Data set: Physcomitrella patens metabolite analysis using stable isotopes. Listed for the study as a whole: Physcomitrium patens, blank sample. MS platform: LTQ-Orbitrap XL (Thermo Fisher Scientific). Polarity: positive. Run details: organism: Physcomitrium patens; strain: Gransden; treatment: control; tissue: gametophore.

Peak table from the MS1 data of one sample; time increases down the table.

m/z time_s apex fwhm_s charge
347.097 980 1.7e5 10 1
284.207 980 1.5e5 12 1
382.134 980 8.1e4 10 1
223.660 980 4.7e4 12 2
365.108 980 3.4e4 12 -
367.123 982 8.3e4 12 -
493.214 982 7.4e4 10 1
521.245 982 7.1e4 10 1
349.113 982 3.4e4 17 -
498.169 982 2.6e4 10 -
119.070 982 2.4e4 10 -
474.173 985 9.8e4 10 1
514.214 985 3.3e4 10 -
392.119 985 2.9e4 13 -
459.245 985 1.9e4 10 -
512.180 987 8.9e4 10 1
415.117 987 4.4e4 10 -
212.141 987 3.4e4 10 -
423.275 987 2.1e4 10 -
350.135 987 2.1e4 21 1
388.117 990 6.2e4 13 -
396.177 990 5.5e4 13 -
288.192 990 3.8e4 13 -
214.655 990 2.9e4 13 -
338.688 990 2.6e4 11 -
383.155 990 1.9e4 11 -
376.124 993 1.8e5 11 1
158.003 993 1.7e5 36 -
378.139 993 1.1e5 11 1
117.091 993 7.5e4 11 -
210.551 993 4.7e4 11 -
341.087 993 3.7e4 11 -
786.164 993 2.7e4 13 1
361.113 993 2.3e4 19 -
388.088 993 2.1e4 13 -
347.131 993 2.0e4 11 -
424.066 993 2.0e4 11 -
468.171 995 1.5e5 10 1
171.149 995 1.4e5 127 -
954.367 995 5.7e4 10 1
477.687 995 4.3e4 10 2
378.202 995 3.2e4 10 -
274.176 995 2.7e4 10 -
263.684 995 2.7e4 15 2
246.206 995 2.3e4 10 -
298.097 998 1.4e5 10 1
243.686 998 7.8e4 10 2
146.118 998 6.5e4 10 -
335.127 998 4.2e4 12 -
379.124 998 3.9e4 12 1
486.365 998 2.2e4 10 -
331.102 1000 3.1e4 9 -
197.128 1002 4.8e4 11 2
412.181 1002 4.2e4 9 -
421.043 1002 3.6e4 9 -
627.261 1002 3.6e4 7 -
332.179 1002 2.6e4 9 -
389.105 1002 2.5e4 9 -
750.266 1002 2.3e4 9 -
446.313 1004 1.1e5 9 -
414.161 1004 9.3e4 16 1
223.660 1004 8.2e4 11 2
436.342 1004 7.0e4 46 1
167.013 1004 2.9e4 9 -
445.127 1004 2.5e4 11 1
200.996 1004 2.2e4 9 -
416.373 1004 1.9e4 44 1
448.194 1007 6.7e4 11 1
428.302 1007 3.0e4 25 1
227.983 1009 1.4e5 8 -
199.988 1009 1.3e5 8 -
111.020 1009 9.7e4 8 -
112.018 1009 2.7e4 10 -
230.985 1009 2.5e4 16 -
184.961 1009 2.3e4 16 -
391.087 1011 1.0e5 7 -
373.077 1011 5.5e4 7 -
355.066 1011 4.2e4 7 -
187.136 1012 7.2e4 13 -
247.165 1012 5.3e4 10 -
249.060 1012 3.0e4 13 -
223.108 1012 2.9e4 7 -
187.194 1012 2.1e4 11 -
349.113 1014 1.8e5 10 1
187.140 1014 1.5e5 9 2
739.413 1014 7.5e4 8 1
373.264 1014 6.0e4 9 -
374.307 1014 5.7e4 13 -
187.101 1014 3.5e4 11 3
187.112 1014 3.1e4 9 -
187.213 1014 3.0e4 8 -
187.090 1014 2.9e4 8 3
578.756 1014 2.2e4 13 -
187.219 1014 1.9e4 13 -
370.210 1015 1.2e5 8 2
188.152 1015 1.1e5 8 2
300.207 1015 8.3e4 9 1
120.081 1015 7.6e4 9 -
293.191 1015 5.3e4 11 2
187.659 1015 5.0e4 11 -
